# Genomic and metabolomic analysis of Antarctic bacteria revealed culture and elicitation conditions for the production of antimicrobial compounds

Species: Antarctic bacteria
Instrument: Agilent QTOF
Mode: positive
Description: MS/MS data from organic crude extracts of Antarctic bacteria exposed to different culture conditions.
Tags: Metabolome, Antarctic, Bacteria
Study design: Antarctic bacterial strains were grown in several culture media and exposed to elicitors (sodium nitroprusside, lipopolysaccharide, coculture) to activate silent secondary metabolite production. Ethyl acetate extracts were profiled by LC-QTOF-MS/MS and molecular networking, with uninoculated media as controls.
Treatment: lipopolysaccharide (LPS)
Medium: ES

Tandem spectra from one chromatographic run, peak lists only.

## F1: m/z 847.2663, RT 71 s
229.037|100%
417.074|90%
253.034|76%
271.042|74%
159.036|40%
400.046|37%
418.077|35%
281.025|32%
230.037|27%
185.013|19%
228.061|16%
160.041|16%
254.038|15%
435.085|13%
255.052|12%
187.029|12%
237.044|11%
169.015|11%
238.045|10%
401.040|8%
256.048|8%
399.058|7%
389.073|7%
354.052|6%
310.891|6%
141.023|6%
436.066|5%
272.038|5%

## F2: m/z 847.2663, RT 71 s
229.030|100%
271.037|86%
253.027|62%
417.071|56%
255.041|41%
159.033|34%
399.060|21%
418.071|20%
281.018|19%
400.042|16%
272.042|14%
185.009|12%
158.024|11%
373.072|11%
230.035|9%
238.042|9%
282.031|9%
187.027|9%
227.051|7%
401.045|7%
106.998|6%
254.035|6%
446.436|5%
435.073|5%
147.034|5%
436.073|5%
169.017|4%
389.095|4%

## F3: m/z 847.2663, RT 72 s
271.040|100%
229.033|78%
159.036|77%
253.032|64%
417.075|60%
187.030|32%
255.043|30%
185.013|24%
230.033|24%
418.070|19%
400.053|19%
435.078|17%
272.050|16%
389.079|14%
373.086|14%
238.047|13%
169.019|13%
436.076|13%
256.045|13%
419.072|10%
211.028|10%
107.001|9%
134.990|9%
281.019|9%
257.046|8%
160.043|7%
329.054|7%
282.034|6%

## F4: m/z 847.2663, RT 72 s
229.032|100%
253.029|83%
271.039|74%
417.067|68%
159.037|50%
418.068|40%
272.042|28%
400.044|27%
435.076|27%
255.040|19%
254.031|19%
227.052|16%
389.070|15%
331.043|15%
281.025|13%
185.011|13%
299.024|12%
169.015|10%
158.024|10%
401.043|10%
256.047|10%
187.023|9%
436.084|9%
237.037|9%
373.079|9%
238.032|8%
230.033|8%
390.090|8%

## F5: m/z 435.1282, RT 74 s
193.116|100%
78.049|65%
172.988|65%
175.095|61%
93.067|47%
144.050|26%
187.057|21%
164.085|17%
138.091|5%

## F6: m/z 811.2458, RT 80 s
229.059|100%
271.068|87%
253.057|33%
159.054|29%
211.046|14%
272.072|14%
230.062|14%
169.036|11%
255.052|8%
254.060|7%
235.047|6%
400.110|4%
185.029|4%
273.076|3%
381.096|3%
372.117|3%
237.063|3%
417.112|3%
212.034|2%

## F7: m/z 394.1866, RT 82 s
147.037|100%
92.039|91%
77.029|84%
91.042|70%
119.034|67%
130.014|61%
105.059|44%
140.032|44%
146.041|43%
54.033|43%
56.042|42%
65.030|39%
120.031|39%
128.044|37%
105.022|36%
148.063|36%
133.035|35%
161.054|33%
102.020|31%
146.004|31%
134.044|31%
132.060|29%
103.041|29%
210.037|28%
71.042|27%
131.065|27%
167.042|27%
96.033|27%

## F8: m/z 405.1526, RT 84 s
91.044|100%
77.029|69%
119.073|59%
159.068|37%
67.044|33%
187.056|33%
79.046|31%
135.068|29%
95.036|29%
129.054|27%
142.059|26%
93.058|25%
119.033|24%
148.033|23%
115.045|23%
154.049|21%
131.073|19%
287.034|16%
97.014|16%
116.045|13%
348.977|12%
120.076|12%
81.062|10%
148.067|10%
85.058|9%
131.030|9%
174.106|8%
105.055|8%

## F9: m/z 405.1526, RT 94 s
91.044|100%
113.033|57%
68.044|55%
161.075|44%
105.060|44%
67.050|36%
85.056|35%
119.075|34%
166.061|33%
145.086|30%
236.060|29%
70.058|29%
150.069|27%
307.119|26%
83.002|24%
82.054|23%
93.061|21%
144.065|20%
146.050|20%
174.077|18%
58.032|18%
53.029|18%
128.047|16%
147.064|16%
116.046|15%
144.038|14%
92.040|11%
107.074|10%

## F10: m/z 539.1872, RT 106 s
107.003|100%
105.024|23%
159.011|22%
131.029|22%
161.029|17%
146.988|17%
133.007|15%
149.032|15%
174.997|14%
181.006|13%
153.026|13%
156.026|13%
186.993|13%
160.013|11%
121.048|11%
174.963|10%
147.038|9%
135.024|9%
80.997|9%
160.991|9%
72.050|9%
136.058|9%
160.048|9%
188.971|9%
141.014|8%
227.001|8%
143.022|8%
142.008|8%

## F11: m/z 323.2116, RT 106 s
195.009|100%
77.006|69%
118.016|59%
209.019|58%
194.004|39%
91.016|35%
168.011|35%
116.000|35%
193.006|32%
164.999|30%
167.002|30%
177.990|28%
191.999|23%
117.007|23%
115.005|21%
132.012|21%
103.011|18%
119.020|16%
65.012|16%
109.000|15%
106.019|14%
104.012|14%
166.000|14%
150.992|14%
92.013|14%
178.995|14%
131.001|13%
116.013|13%

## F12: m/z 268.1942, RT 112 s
167.056|100%
77.031|46%
168.061|43%
118.054|40%
91.044|28%
128.047|19%
65.032|19%
166.046|17%
107.051|16%
117.043|15%
80.042|15%
93.048|14%
115.040|14%
139.038|13%
51.018|13%
141.054|12%
154.049|12%
143.057|10%
66.038|10%
169.067|9%
106.052|9%
92.038|9%
182.071|8%
53.035|7%
67.034|6%
165.051|5%
183.076|4%
127.040|4%

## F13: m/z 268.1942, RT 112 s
167.055|100%
168.061|92%
77.030|55%
118.053|52%
91.044|27%
66.041|26%
166.048|22%
65.032|21%
128.047|21%
117.044|20%
129.052|20%
80.040|19%
119.054|18%
115.040|14%
139.041|14%
170.072|14%
107.050|13%
128.034|13%
53.033|12%
182.079|12%
106.053|11%
92.046|11%
169.064|10%
183.069|10%
65.012|10%
63.016|10%
78.032|9%
154.049|9%

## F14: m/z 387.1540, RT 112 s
105.058|100%
77.029|76%
79.044|56%
103.042|25%
91.043|23%
106.061|18%
117.056|11%
55.013|7%
93.059|7%
115.040|6%
104.044|5%
156.073|5%
131.068|4%
137.042|4%
162.051|4%
81.059|4%
128.038|3%
145.050|3%
109.051|3%
119.070|3%
95.072|3%
69.024|3%
159.062|3%
127.036|3%
51.018|3%
128.050|3%
177.030|2%
53.032|2%

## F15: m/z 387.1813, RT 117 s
105.058|100%
77.029|55%
79.046|51%
91.043|14%
103.041|13%
106.059|8%
80.047|7%
78.033|5%
51.017|4%
55.047|3%
85.018|2%

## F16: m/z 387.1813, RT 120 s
105.089|100%
79.068|55%
77.052|53%
103.071|29%
91.069|7%
80.071|6%
106.091|4%
104.077|4%
51.032|3%
102.063|3%
107.094|2%
89.055|2%

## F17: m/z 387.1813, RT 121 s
105.088|100%
77.051|51%
79.067|43%
103.071|30%
106.091|14%
91.068|9%
80.072|3%
51.032|3%
78.055|2%
104.074|2%
65.049|2%
93.087|2%

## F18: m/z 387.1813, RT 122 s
105.059|100%
79.045|47%
77.030|37%
103.043|16%
78.033|13%
106.061|11%
51.018|6%
65.031|5%
104.046|4%
319.103|3%
119.032|2%
53.033|2%

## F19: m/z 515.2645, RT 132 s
195.092|100%
93.069|84%
128.064|76%
71.044|76%
166.065|73%
119.085|60%
109.064|54%
149.022|49%
183.102|46%
125.062|45%
107.060|45%
196.099|42%
169.081|41%
282.206|41%
79.046|39%
161.050|39%
147.112|38%
91.056|37%
117.072|36%
121.108|35%
77.037|33%
161.094|31%
293.204|30%
146.099|29%
247.117|28%
99.048|28%
135.089|27%
201.110|24%

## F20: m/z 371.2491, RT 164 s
339.186|100%
340.190|28%
157.089|15%
184.110|10%
182.096|8%
341.193|7%
158.094|7%
326.172|6%
325.169|5%
183.099|3%
324.161|3%
156.082|3%
198.128|2%

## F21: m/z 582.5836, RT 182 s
57.080|100%
88.092|33%
70.077|29%
71.098|29%
55.065|15%
69.083|14%
67.066|13%
102.109|12%
95.102|10%
83.101|8%
85.116|6%
59.087|5%
73.040|5%
311.348|4%
72.102|4%
198.162|4%
65.051|3%
111.100|3%
89.065|3%
135.140|3%
449.954|3%
111.136|3%
282.264|3%
403.452|2%
